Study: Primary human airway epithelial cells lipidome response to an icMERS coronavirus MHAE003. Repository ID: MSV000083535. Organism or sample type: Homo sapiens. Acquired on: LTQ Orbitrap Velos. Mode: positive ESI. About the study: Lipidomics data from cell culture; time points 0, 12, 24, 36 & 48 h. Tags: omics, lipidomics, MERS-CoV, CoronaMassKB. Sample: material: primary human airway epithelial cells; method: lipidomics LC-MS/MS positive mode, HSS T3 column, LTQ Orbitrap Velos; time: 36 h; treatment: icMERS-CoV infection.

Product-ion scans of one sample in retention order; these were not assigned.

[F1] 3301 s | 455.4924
123.116 9; 201.214 18; 301.211 14; 315.350 12; 342.988 11; 381.705 16; 396.416 10; 399.424 33; 420.661 89; 423.711 9; 425.661 21; 436.995 17; 437.680 100; 439.428 10

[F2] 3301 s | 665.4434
152.114 28; 160.059 26; 183.029 24; 184.073 85; 228.022 23; 352.394 59; 496.266 29; 497.276 45; 528.015 27; 539.518 24; 553.334 100; 639.828 23; 646.729 34; 659.178 23

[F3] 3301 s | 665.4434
524.685 8; 552.514 13; 553.623 13; 605.063 6; 605.901 7; 607.790 18; 608.636 72; 609.631 100; 618.751 5; 629.844 7; 630.738 13; 646.837 30; 647.775 63; 648.752 15

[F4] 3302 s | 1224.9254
273.342 12; 310.094 100; 335.397 48; 351.375 10; 395.442 7; 397.453 13; 441.429 39; 899.916 11; 944.015 4; 1208.185 67

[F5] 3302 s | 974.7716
281.247 8; 282.251 6; 309.279 7; 310.282 6; 368.389 8; 439.203 33; 495.265 100; 551.328 50; 607.391 11

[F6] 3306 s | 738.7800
120.966 20; 146.982 41; 164.008 65; 184.073 27; 185.078 4; 186.078 5; 279.269 7; 533.492 17; 555.474 13; 575.503 34; 597.485 66; 679.467 100; 695.461 34

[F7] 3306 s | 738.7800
597.729 32; 679.713 100; 695.680 39; 720.835 4

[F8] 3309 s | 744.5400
184.094 16; 601.780 9; 602.748 13; 603.715 100

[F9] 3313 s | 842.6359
184.133 19; 656.900 4; 657.812 100; 784.881 25; 824.803 6

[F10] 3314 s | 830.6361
184.132 83; 246.259 7; 575.856 16; 631.904 6; 643.924 15; 644.820 14; 645.873 100; 647.803 14; 743.810 9; 770.971 8; 771.788 100; 772.922 27; 812.939 12; 813.854 7

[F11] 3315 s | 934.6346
283.342 31; 375.431 25; 547.688 29; 629.598 70; 668.353 34; 748.765 25; 859.044 25; 874.608 23; 875.862 22; 900.063 27; 903.027 35; 916.011 46; 917.034 100; 918.107 48

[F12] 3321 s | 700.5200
121.101 9; 129.055 10; 177.165 10; 190.890 7; 244.214 11; 309.243 9; 310.247 19; 330.230 7; 335.258 63; 336.262 100; 337.264 57; 364.260 20; 365.265 21; 366.267 11

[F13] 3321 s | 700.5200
335.409 17; 336.373 24; 337.395 12; 364.393 75; 365.403 100; 366.385 48; 390.428 11; 391.400 12; 392.430 5; 681.766 19; 682.730 31

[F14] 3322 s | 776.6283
125.000 6; 184.073 100; 185.077 27; 186.078 22; 187.081 4

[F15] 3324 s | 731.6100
184.142 100; 184.863 12; 713.955 12

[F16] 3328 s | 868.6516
184.139 43; 308.381 14; 561.714 13; 563.091 10; 602.800 9; 613.808 12; 673.573 9; 681.811 11; 682.809 10; 683.799 59; 810.833 100; 836.869 12; 850.831 45; 851.999 13

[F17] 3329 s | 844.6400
184.100 28; 657.866 10; 658.889 13; 659.807 100; 785.750 5; 786.885 7; 826.847 29

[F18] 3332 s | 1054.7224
550.791 17; 568.777 100; 730.775 20; 891.888 6; 892.947 34; 1037.073 6

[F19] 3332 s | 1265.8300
590.051 23; 632.865 34; 647.325 27; 690.409 23; 706.780 28; 865.874 53; 1121.140 21; 1130.349 32; 1165.367 26; 1207.482 53; 1232.914 22; 1247.578 46; 1248.341 96; 1249.320 100

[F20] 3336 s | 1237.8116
830.260 55; 831.018 39; 831.651 35; 842.512 30; 883.680 39; 886.846 100; 940.130 93; 940.931 50; 943.094 83; 995.845 65; 996.829 66; 1013.810 39; 1192.255 40; 1220.399 58

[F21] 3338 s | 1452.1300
716.846 8; 717.853 13; 718.838 100; 719.805 5; 732.874 12; 734.014 4; 734.835 65; 735.798 13; 748.874 14; 918.007 10; 1393.487 5

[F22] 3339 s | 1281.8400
288.146 92; 721.948 61; 742.997 52; 744.966 82; 765.547 33; 786.888 40; 991.036 55; 995.056 79; 1053.184 57; 1064.182 34; 1079.119 39; 1239.170 43; 1261.315 73; 1264.247 100

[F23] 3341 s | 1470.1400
734.849 90; 735.834 100; 736.816 20; 748.834 13; 749.837 14; 917.893 4; 918.893 6; 1410.430 5

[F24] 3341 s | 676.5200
92.876 5; 158.998 4; 184.073 10; 187.861 5; 260.792 5; 266.286 6; 267.288 11; 311.258 61; 312.262 100; 313.264 60; 355.853 5; 364.261 7; 365.268 7; 502.840 5

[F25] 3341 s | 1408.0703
502.715 7; 555.536 14; 651.785 6; 716.791 5; 718.875 28; 719.615 13; 723.023 8; 734.807 100; 1022.890 10; 1124.363 5; 1164.610 7; 1185.683 5; 1357.584 7; 1401.749 9

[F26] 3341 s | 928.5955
117.139 8; 150.878 4; 184.073 43; 252.268 12; 264.268 100; 281.247 47; 282.278 12; 309.279 46; 372.073 4; 431.513 4; 690.718 4; 771.322 5; 850.910 4

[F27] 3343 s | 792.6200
184.155 21; 605.767 15; 606.766 24; 607.771 100; 612.906 28; 614.687 5; 630.855 9; 651.801 25; 734.804 14

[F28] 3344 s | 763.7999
120.966 9; 146.982 15; 164.008 20; 184.073 100; 185.077 21; 186.077 9; 601.518 15; 623.499 25; 705.484 14

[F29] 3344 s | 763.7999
184.094 12; 579.731 36; 623.745 100; 705.703 89; 706.715 5; 721.770 46

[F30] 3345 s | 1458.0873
575.791 14; 601.748 16; 716.813 21; 719.900 13; 720.907 39; 721.928 26; 722.913 27; 730.840 15; 734.889 100; 735.868 33; 738.840 23; 742.873 43; 757.027 12; 784.903 19

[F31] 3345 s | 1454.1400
718.854 83; 719.831 100; 720.812 21; 732.844 10; 733.847 13; 734.838 56; 735.808 63; 736.838 15; 748.806 11; 749.861 13; 902.973 4; 917.896 9; 919.021 10; 1394.446 5

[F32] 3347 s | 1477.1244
718.789 11; 734.798 80; 735.794 33; 736.730 7; 742.811 32; 743.826 41; 744.810 100; 748.779 18; 749.791 6; 756.815 6; 758.807 15; 760.854 6; 917.911 11; 1419.486 8

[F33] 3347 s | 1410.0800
676.797 8; 692.797 53; 718.905 31; 734.860 40; 735.726 9; 736.877 11; 793.824 8; 821.774 18; 843.037 6; 858.851 79; 859.859 100; 860.975 14; 1107.085 11; 1392.416 9

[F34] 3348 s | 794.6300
184.106 30; 185.087 4; 607.878 7; 609.762 12; 611.799 14; 614.826 10; 653.751 18; 735.698 100; 736.677 8; 776.862 36

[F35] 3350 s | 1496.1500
734.826 80; 735.837 86; 736.821 16; 748.850 12; 749.852 14; 760.860 82; 761.845 100; 762.818 19; 774.863 11; 775.870 14; 918.898 6; 944.003 5; 944.964 6; 1436.424 9

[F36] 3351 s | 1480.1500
718.830 95; 719.811 100; 720.800 24; 734.816 49; 735.797 41; 744.844 58; 745.839 76; 746.793 30; 760.853 64; 761.809 77; 762.882 18; 774.855 15; 775.893 15; 944.913 13

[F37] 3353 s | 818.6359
184.120 6; 631.883 11; 632.797 15; 633.786 100; 760.872 16

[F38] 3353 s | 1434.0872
106.910 7; 128.913 5; 135.064 5; 184.073 100; 227.115 6; 262.224 6; 295.146 7; 341.132 5; 343.206 6; 719.511 6; 850.127 6; 1162.968 11; 1261.040 8; 1299.062 17

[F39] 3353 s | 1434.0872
561.543 12; 692.700 13; 697.871 7; 716.828 34; 718.844 100; 730.854 10; 733.829 8; 759.887 9; 760.823 80; 761.844 10; 900.018 10; 902.108 8; 1076.189 7; 1365.461 18

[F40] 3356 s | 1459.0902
692.843 6; 716.865 15; 717.807 10; 718.800 100; 730.839 8; 731.823 6; 732.959 10; 742.918 47; 743.869 9; 744.861 18; 756.775 12; 760.859 55; 925.944 8; 1401.424 15

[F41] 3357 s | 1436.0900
718.840 100; 719.861 10; 732.890 19; 858.875 9; 859.864 16; 884.955 8; 885.959 9; 901.871 5; 1282.770 4

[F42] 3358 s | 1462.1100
308.102 14; 716.735 6; 718.844 46; 719.894 22; 732.888 9; 743.950 10; 744.910 48; 756.946 5; 760.853 14; 761.897 12; 762.953 6; 884.806 100; 885.903 63; 927.017 8

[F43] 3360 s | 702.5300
135.117 4; 184.074 7; 293.303 5; 311.258 60; 312.262 100; 313.264 44; 390.279 8; 391.281 9; 392.283 9

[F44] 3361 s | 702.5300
312.378 16; 313.356 8; 390.412 55; 391.427 100; 392.416 59; 683.773 6; 684.762 31

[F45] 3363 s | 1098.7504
594.816 16; 612.831 100; 774.146 6; 774.911 18; 936.886 45

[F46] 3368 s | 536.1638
149.045 50; 167.055 18; 221.084 9; 223.063 11; 239.095 7; 281.051 54; 299.062 100; 341.018 7; 344.976 21; 359.029 16; 415.037 46

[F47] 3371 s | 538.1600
149.045 83; 151.042 25; 167.056 32; 223.065 13; 281.051 46; 282.052 20; 283.048 52; 299.062 87; 300.063 40; 301.059 100; 344.977 16; 346.975 38; 361.026 20; 417.035 55

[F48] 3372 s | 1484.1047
490.413 12; 718.856 34; 742.724 26; 760.914 52; 762.018 100; 762.935 93; 768.939 20; 925.495 16; 1157.613 16; 1190.734 13; 1271.140 12; 1319.964 44; 1372.706 32; 1421.569 17

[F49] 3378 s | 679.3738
322.146 43; 323.402 100; 661.600 29; 662.518 80

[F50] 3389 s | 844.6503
184.123 100; 556.782 5; 657.841 11; 658.818 19; 659.785 79; 660.510 5; 785.193 6; 786.863 69; 826.924 14

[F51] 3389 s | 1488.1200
308.268 18; 577.823 11; 745.099 15; 760.877 18; 786.835 40; 787.994 86; 788.891 45; 884.952 97; 885.822 91; 910.897 100; 911.956 50; 954.166 15; 1328.755 15; 1469.762 15

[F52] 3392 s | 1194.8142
563.457 17; 619.513 23; 675.538 40; 729.347 66; 731.637 54; 784.216 10; 785.439 100; 787.665 11; 840.519 9; 841.506 99; 843.783 14; 897.519 60; 899.892 12; 953.642 19

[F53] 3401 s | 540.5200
94.042 25; 184.073 100; 264.268 35; 265.271 32; 266.273 29; 267.116 31; 296.327 33; 371.969 25; 393.788 24; 405.145 20; 504.611 25; 522.559 31

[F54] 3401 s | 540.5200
520.777 4; 522.676 100; 523.470 11

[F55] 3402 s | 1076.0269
355.234 16; 498.539 47; 499.705 38; 534.889 15; 545.584 17; 734.958 69; 761.995 19; 762.947 66; 765.840 17; 771.964 20; 806.802 100; 999.307 26; 1044.238 67; 1058.462 16

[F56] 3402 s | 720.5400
184.193 49; 577.758 12; 578.765 66; 579.756 100

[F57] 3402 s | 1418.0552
577.727 100; 700.724 40; 718.799 61; 941.112 12

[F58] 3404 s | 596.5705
368.801 9; 451.293 7; 458.546 6; 520.804 47; 523.570 8; 538.785 100; 539.687 6; 549.905 7; 551.694 8; 560.977 6; 561.749 17; 564.750 8; 578.906 56; 579.777 51

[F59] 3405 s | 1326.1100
538.726 4; 540.781 5; 760.906 15; 786.939 100; 787.886 53; 788.988 32

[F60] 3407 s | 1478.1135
611.847 7; 690.814 7; 692.845 10; 716.668 5; 718.816 33; 748.675 5; 750.097 5; 753.091 7; 760.858 100; 761.992 6; 775.095 5; 786.860 11; 787.816 5; 1450.985 14
